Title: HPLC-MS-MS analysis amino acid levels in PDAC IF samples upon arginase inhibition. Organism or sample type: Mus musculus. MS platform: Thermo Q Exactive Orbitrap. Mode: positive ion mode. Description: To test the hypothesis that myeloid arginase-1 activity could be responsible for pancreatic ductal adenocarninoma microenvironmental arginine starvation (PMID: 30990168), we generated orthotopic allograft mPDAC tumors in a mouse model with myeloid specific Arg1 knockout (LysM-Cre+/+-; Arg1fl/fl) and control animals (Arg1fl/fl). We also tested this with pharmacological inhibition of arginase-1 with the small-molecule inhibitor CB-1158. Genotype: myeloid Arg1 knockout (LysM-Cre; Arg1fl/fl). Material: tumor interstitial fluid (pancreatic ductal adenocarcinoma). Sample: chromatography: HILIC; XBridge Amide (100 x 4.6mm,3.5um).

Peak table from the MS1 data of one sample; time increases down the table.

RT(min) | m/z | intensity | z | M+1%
10.88 | 154.0584 | 1.6e5 | - | -
10.88 | 163.9777 | 1.6e5 | - | -
10.88 | 104.1037 | 1.5e5 | - | -
10.88 | 216.0628 | 1.4e5 | - | -
10.88 | 243.0989 | 1.3e5 | - | -
10.88 | 150.9767 | 1.2e5 | - | -
10.88 | 192.1080 | 9.1e4 | - | -
10.88 | 310.0397 | 8.8e4 | - | -
10.88 | 300.9456 | 7.9e4 | - | -
10.88 | 269.0878 | 7.9e4 | - | -
10.88 | 242.9615 | 7.8e4 | - | -
10.88 | 134.0446 | 7.4e4 | - | -
10.88 | 364.1207 | 6.9e4 | - | -
10.88 | 137.0709 | 6.4e4 | - | -
10.88 | 170.0323 | 6.1e4 | - | -
10.88 | 310.0557 | 6.1e4 | - | -
10.88 | 331.0689 | 6.0e4 | - | -
10.88 | 201.9333 | 5.9e4 | - | -
10.88 | 182.0809 | 5.8e4 | - | -
10.88 | 301.9692 | 5.6e4 | - | -
10.88 | 136.0480 | 5.1e4 | - | -
10.88 | 307.0432 | 4.9e4 | - | -
10.88 | 193.1548 | 4.8e4 | - | -
10.88 | 192.0242 | 4.6e4 | - | -
10.88 | 183.9903 | 3.9e4 | - | -
10.88 | 190.1294 | 3.8e4 | - | -
10.88 | 380.0943 | 3.3e4 | - | -
10.88 | 166.0515 | 3.0e4 | - | -
10.88 | 133.0740 | 3.0e4 | - | -
10.88 | 73.0841 | 2.6e4 | - | -
10.88 | 418.2424 | 2.6e4 | - | -
10.91 | 130.0498 | 3.9e5 | - | -
10.91 | 186.0771 | 2.6e5 | - | -
10.91 | 146.1174 | 2.6e5 | - | -
10.91 | 181.1196 | 2.3e5 | - | -
10.91 | 144.1018 | 1.7e5 | - | -
10.91 | 104.1106 | 1.3e5 | - | -
10.91 | 167.0482 | 1.0e5 | - | -
10.91 | 230.0957 | 9.9e4 | - | -
10.91 | 138.0549 | 9.3e4 | - | -
10.91 | 218.1385 | 8.6e4 | - | -
10.91 | 259.9850 | 8.0e4 | - | -
10.91 | 185.1648 | 7.6e4 | - | -
10.91 | 125.0759 | 5.8e4 | - | -
10.91 | 119.0833 | 5.6e4 | - | -
10.91 | 105.1040 | 5.4e4 | - | -
10.91 | 205.0966 | 5.4e4 | - | -
10.91 | 133.0607 | 5.2e4 | - | -
10.91 | 248.1490 | 4.9e4 | - | -
10.91 | 241.1542 | 4.6e4 | - | -
10.91 | 138.1157 | 4.5e4 | - | -
10.91 | 180.0864 | 4.5e4 | - | -
10.91 | 104.1021 | 3.9e4 | - | -
10.91 | 177.1364 | 3.8e4 | - | -
10.91 | 172.1190 | 3.7e4 | - | -
10.91 | 294.9289 | 3.6e4 | - | -
10.91 | 327.1403 | 3.6e4 | - | -
10.91 | 184.1803 | 3.4e4 | - | -
10.91 | 170.0925 | 3.3e4 | - | -
10.91 | 138.9193 | 3.0e4 | - | -
10.91 | 153.1020 | 2.7e4 | - | -
10.91 | 167.0893 | 2.6e4 | - | -
10.94 | 118.0817 | 1.1e5 | - | -
10.94 | 364.0436 | 5.4e4 | - | -
10.94 | 118.0923 | 3.4e4 | - | -
10.94 | 184.1575 | 3.2e4 | - | -
10.94 | 106.0498 | 3.1e4 | - | -
10.94 | 245.0143 | 3.0e4 | - | -
10.94 | 136.0757 | 2.7e4 | - | -
10.94 | 141.0480 | 2.6e4 | - | -
10.96 | 184.0663 | 2.6e5 | - | -
10.96 | 399.1437 | 1.4e5 | - | -
10.96 | 279.9875 | 8.8e4 | - | -
10.96 | 323.0674 | 8.3e4 | - | -
10.96 | 434.8912 | 7.3e4 | - | -
10.96 | 417.8643 | 3.0e4 | - | -
10.99 | 281.9847 | 3.7e4 | - | -
11.01 | 140.0681 | 3.6e5 | - | -
11.01 | 284.9718 | 2.7e5 | - | -
11.01 | 268.9980 | 2.4e5 | - | -
11.01 | 184.0941 | 4.7e4 | - | -
11.04 | 405.0942 | 2.7e4 | - | -
11.06 | 473.2635 | 8.9e4 | - | -
11.06 | 415.2104 | 3.3e4 | - | -
11.06 | 259.9607 | 2.7e4 | - | -
11.09 | 184.0652 | 2.7e5 | - | -
11.09 | 164.0738 | 8.3e4 | - | -
11.09 | 295.9613 | 2.7e4 | - | -
11.09 | 132.0967 | 2.5e4 | - | -
11.09 | 165.1134 | 2.5e4 | - | -
11.11 | 228.2317 | 4.8e4 | - | -
11.16 | 184.1030 | 3.1e4 | - | -
11.21 | 197.9605 | 2.6e4 | - | -
11.24 | 258.1098 | 4.9e5 | - | -
11.24 | 148.0037 | 1.6e5 | - | -
11.24 | 342.1388 | 1.1e5 | - | -
11.24 | 185.9594 | 1.1e5 | - | -
11.24 | 140.0682 | 9.3e4 | - | -
11.24 | 155.0870 | 9.1e4 | - | -
11.24 | 169.9857 | 8.6e4 | - | -
11.24 | 118.0906 | 8.2e4 | - | -
11.24 | 118.0827 | 5.5e4 | - | -
11.24 | 142.0322 | 3.0e4 | - | -
11.24 | 132.1070 | 2.7e4 | - | -
11.24 | 83.0628 | 2.6e4 | - | -
11.24 | 305.1566 | 2.6e4 | - | -
11.27 | 196.9522 | 7.5e4 | - | -
11.27 | 123.9407 | 2.9e4 | - | -
11.27 | 380.0174 | 2.9e4 | - | -
11.27 | 164.1078 | 2.5e4 | - | -
11.29 | 274.2374 | 2.8e4 | - | -
11.32 | 117.1134 | 2.5e5 | - | -
11.32 | 308.0906 | 5.4e4 | - | -
11.32 | 146.1705 | 4.0e4 | - | -
11.32 | 422.1946 | 3.3e4 | - | -
11.32 | 265.2119 | 2.8e4 | - | -
11.32 | 155.0813 | 2.6e4 | - | -
11.32 | 391.0650 | 2.5e4 | - | -
11.34 | 153.0900 | 2.5e5 | - | -
11.37 | 149.1284 | 1.3e5 | - | -
11.44 | 158.9961 | 3.1e4 | - | -
11.47 | 218.9838 | 3.5e4 | - | -
11.47 | 118.1225 | 2.5e4 | - | -
11.50 | 143.0484 | 7.2e4 | - | -
11.50 | 279.6857 | 6.4e4 | 2 | 44
11.50 | 345.0773 | 3.6e4 | - | -
11.50 | 367.0932 | 3.2e4 | - | -
11.50 | 135.0028 | 3.1e4 | - | -
11.50 | 287.2518 | 2.8e4 | - | -
11.52 | 174.8958 | 1.1e5 | - | -
11.52 | 347.3342 | 4.6e4 | - | -
11.52 | 334.0818 | 3.1e4 | - | -
11.52 | 212.8513 | 2.5e4 | - | -
11.55 | 127.1229 | 1.3e5 | - | -
11.55 | 279.0049 | 2.7e4 | - | -
11.62 | 184.0817 | 1.2e5 | - | -
11.62 | 184.0865 | 3.1e4 | - | -
11.65 | 301.1518 | 4.8e4 | - | -
11.67 | 141.1136 | 6.9e4 | - | -
11.67 | 204.1471 | 4.9e4 | - | -
11.67 | 168.1388 | 2.7e4 | - | -
11.70 | 146.1710 | 4.2e4 | - | -
11.70 | 260.0578 | 4.1e4 | - | -
11.70 | 418.2427 | 2.7e4 | - | -
11.72 | 282.0483 | 4.2e4 | - | -
11.72 | 104.1105 | 4.0e4 | - | -
11.72 | 159.1572 | 3.2e4 | - | -
11.72 | 132.1069 | 2.9e4 | - | -
11.72 | 96.0556 | 2.9e4 | - | -
11.72 | 275.9753 | 2.8e4 | - | -
11.75 | 298.0221 | 6.2e4 | - | -
11.75 | 140.0507 | 5.6e4 | - | -
11.75 | 188.1279 | 2.9e4 | - | -
11.75 | 177.0605 | 2.7e4 | - | -
11.77 | 122.0890 | 1.5e5 | - | -
11.77 | 122.0795 | 1.4e5 | - | -
11.77 | 345.1542 | 5.7e4 | - | -
11.77 | 140.1663 | 5.0e4 | - | -
11.77 | 320.0042 | 4.3e4 | - | -
11.77 | 255.0578 | 4.3e4 | - | -
11.77 | 222.0981 | 3.9e4 | - | -
11.77 | 180.0618 | 3.2e4 | - | -
11.77 | 187.1073 | 2.5e4 | - | -
11.80 | 140.1151 | 2.1e5 | - | -
11.80 | 281.1267 | 7.2e4 | - | -
11.80 | 122.0904 | 6.2e4 | - | -
11.80 | 276.0315 | 4.7e4 | - | -
11.80 | 303.1084 | 3.5e4 | - | -
11.80 | 214.6467 | 3.3e4 | - | -
11.80 | 256.0118 | 3.1e4 | - | -
11.80 | 138.1013 | 2.8e4 | - | -
11.80 | 175.1441 | 2.8e4 | - | -
11.80 | 377.1014 | 2.6e4 | - | -
11.80 | 122.1311 | 2.5e4 | - | -
11.83 | 178.0637 | 4.1e5 | - | -
11.83 | 200.0456 | 2.7e5 | - | -
11.83 | 162.0897 | 2.7e5 | - | -
11.83 | 323.1731 | 2.4e5 | - | -
11.83 | 279.1021 | 2.3e5 | - | -
11.83 | 279.2083 | 2.2e5 | - | -
11.83 | 198.1609 | 1.4e5 | - | -
11.83 | 140.0966 | 6.4e4 | - | -
11.83 | 273.9781 | 6.0e4 | - | -
11.83 | 122.0933 | 5.7e4 | - | -
11.83 | 258.0041 | 4.9e4 | - | -
11.83 | 140.8835 | 4.4e4 | - | -
11.83 | 140.0630 | 4.2e4 | - | -
11.83 | 139.3385 | 4.2e4 | - | -
11.83 | 181.1698 | 3.3e4 | - | -
11.83 | 298.0964 | 3.0e4 | - | -
11.83 | 341.0638 | 2.7e4 | - | -
11.83 | 77.0709 | 2.6e4 | - | -
11.85 | 189.1344 | 3.6e5 | 1 | 9
11.85 | 205.1543 | 1.6e5 | - | -
11.85 | 238.0756 | 9.6e4 | - | -
11.85 | 124.0886 | 5.5e4 | - | -
11.85 | 375.1223 | 3.3e4 | - | -
11.85 | 128.1069 | 3.1e4 | - | -
11.85 | 335.9777 | 2.9e4 | - | -
11.85 | 137.1074 | 2.9e4 | - | -
